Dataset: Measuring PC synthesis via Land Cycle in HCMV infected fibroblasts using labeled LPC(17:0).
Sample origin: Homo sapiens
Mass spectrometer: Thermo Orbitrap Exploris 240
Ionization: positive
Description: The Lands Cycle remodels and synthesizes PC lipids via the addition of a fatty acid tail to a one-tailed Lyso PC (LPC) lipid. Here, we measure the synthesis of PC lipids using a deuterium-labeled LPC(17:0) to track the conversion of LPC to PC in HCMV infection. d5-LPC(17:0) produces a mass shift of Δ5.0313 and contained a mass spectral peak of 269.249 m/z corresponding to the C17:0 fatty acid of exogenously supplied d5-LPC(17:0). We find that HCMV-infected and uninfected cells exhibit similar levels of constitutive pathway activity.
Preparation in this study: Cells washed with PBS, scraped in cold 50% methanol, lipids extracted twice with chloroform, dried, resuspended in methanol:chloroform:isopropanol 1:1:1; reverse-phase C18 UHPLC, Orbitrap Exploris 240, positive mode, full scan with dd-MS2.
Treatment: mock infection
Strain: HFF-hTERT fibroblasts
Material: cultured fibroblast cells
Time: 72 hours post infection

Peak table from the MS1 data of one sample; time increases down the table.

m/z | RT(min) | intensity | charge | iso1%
988.683 | 6.72 | 7.9e4 | - | -
925.517 | 6.72 | 5.7e4 | - | -
569.366 | 6.72 | 4.8e4 | - | -
880.590 | 6.73 | 3.9e5 | 1 | 51
603.535 | 6.73 | 3.3e5 | 1 | 45
863.563 | 6.73 | 1.9e5 | - | -
750.505 | 6.73 | 1.1e5 | 1 | 61
710.473 | 6.73 | 5.6e4 | - | -
797.510 | 6.73 | 5.4e4 | - | -
772.488 | 6.73 | 5.2e4 | - | -
993.498 | 6.73 | 4.9e4 | - | -
405.210 | 6.73 | 4.5e4 | - | -
1052.708 | 6.75 | 3.5e5 | 1 | 76
1074.691 | 6.75 | 2.4e5 | 1 | 74
737.556 | 6.75 | 1.9e5 | 1 | 49
721.585 | 6.75 | 1.2e5 | 1 | 59
908.530 | 6.75 | 8.8e4 | - | -
531.462 | 6.75 | 7.2e4 | - | -
462.266 | 6.75 | 5.3e4 | - | -
552.374 | 6.76 | 1.7e5 | - | -
676.491 | 6.76 | 1.6e5 | 1 | 43
799.545 | 6.76 | 1.0e5 | - | -
739.509 | 6.76 | 8.2e4 | - | -
1047.803 | 6.76 | 7.2e4 | - | -
713.556 | 6.76 | 7.0e4 | - | -
603.384 | 6.76 | 6.7e4 | - | -
342.272 | 6.76 | 6.5e4 | - | -
791.559 | 6.76 | 5.7e4 | - | -
610.410 | 6.76 | 4.4e4 | - | -
682.561 | 6.77 | 3.2e5 | 1 | 47
895.527 | 6.77 | 2.5e5 | 1 | 48
902.576 | 6.77 | 2.5e5 | 1 | 60
697.553 | 6.77 | 2.2e5 | 1 | 53
976.683 | 6.77 | 1.9e5 | 1 | 53
620.565 | 6.77 | 1.8e5 | - | -
513.415 | 6.77 | 1.6e5 | - | -
520.509 | 6.77 | 1.3e5 | - | -
1261.813 | 6.77 | 1.2e5 | - | -
596.566 | 6.77 | 1.2e5 | - | -
987.515 | 6.77 | 1.1e5 | 1 | 75
796.509 | 6.77 | 1.1e5 | - | -
924.562 | 6.77 | 1.1e5 | - | -
923.541 | 6.77 | 1.0e5 | - | -
769.566 | 6.77 | 9.9e4 | - | -
873.621 | 6.77 | 9.5e4 | - | -
925.672 | 6.77 | 6.6e4 | - | -
766.556 | 6.77 | 5.6e4 | - | -
820.569 | 6.77 | 5.5e4 | - | -
851.563 | 6.79 | 3.8e5 | 1 | 59
557.452 | 6.79 | 1.8e5 | - | -
612.519 | 6.79 | 1.7e5 | 1 | 33
648.523 | 6.79 | 9.9e4 | - | -
775.527 | 6.79 | 9.0e4 | - | -
641.550 | 6.79 | 8.9e4 | - | -
402.208 | 6.79 | 8.5e4 | - | -
676.527 | 6.79 | 7.3e4 | - | -
749.575 | 6.79 | 6.8e4 | - | -
784.508 | 6.80 | 4.1e5 | 1 | 67
754.536 | 6.80 | 2.3e5 | 1 | 67
930.605 | 6.80 | 1.4e5 | - | -
548.467 | 6.80 | 1.0e5 | - | -
935.560 | 6.80 | 1.0e5 | - | -
544.457 | 6.80 | 9.5e4 | - | -
490.228 | 6.80 | 8.6e4 | - | -
448.269 | 6.80 | 8.5e4 | - | -
469.329 | 6.80 | 7.2e4 | - | -
531.272 | 6.80 | 7.1e4 | - | -
1284.799 | 6.80 | 5.6e4 | - | -
945.543 | 6.80 | 5.4e4 | - | -
382.171 | 6.80 | 5.2e4 | - | -
733.585 | 6.80 | 5.0e4 | - | -
560.479 | 6.80 | 4.6e4 | - | -
341.268 | 6.81 | 2.4e5 | - | -
768.563 | 6.81 | 2.3e5 | - | -
729.571 | 6.81 | 1.9e5 | - | -
783.514 | 6.81 | 1.7e5 | - | -
447.347 | 6.81 | 1.7e5 | - | -
787.526 | 6.81 | 1.7e5 | 1 | 54
726.505 | 6.81 | 1.5e5 | 1 | 69
810.534 | 6.81 | 1.5e5 | - | -
371.306 | 6.81 | 1.0e5 | - | -
424.218 | 6.81 | 8.4e4 | - | -
844.508 | 6.81 | 7.3e4 | - | -
809.571 | 6.81 | 6.9e4 | - | -
467.221 | 6.81 | 6.7e4 | - | -
514.418 | 6.81 | 5.9e4 | - | -
533.451 | 6.81 | 4.7e4 | - | -
724.488 | 6.83 | 3.9e5 | - | -
714.506 | 6.83 | 3.1e5 | 1 | 44
415.295 | 6.83 | 2.2e5 | - | -
923.560 | 6.83 | 1.6e5 | - | -
861.530 | 6.83 | 1.2e5 | - | -
855.513 | 6.83 | 1.1e5 | - | -
736.488 | 6.83 | 1.1e5 | - | -
586.452 | 6.83 | 8.7e4 | - | -
377.196 | 6.83 | 8.4e4 | - | -
431.269 | 6.83 | 5.8e4 | - | -
748.584 | 6.83 | 5.5e4 | - | -
918.605 | 6.84 | 1.7e5 | 1 | 63
613.181 | 6.84 | 4.9e4 | - | -
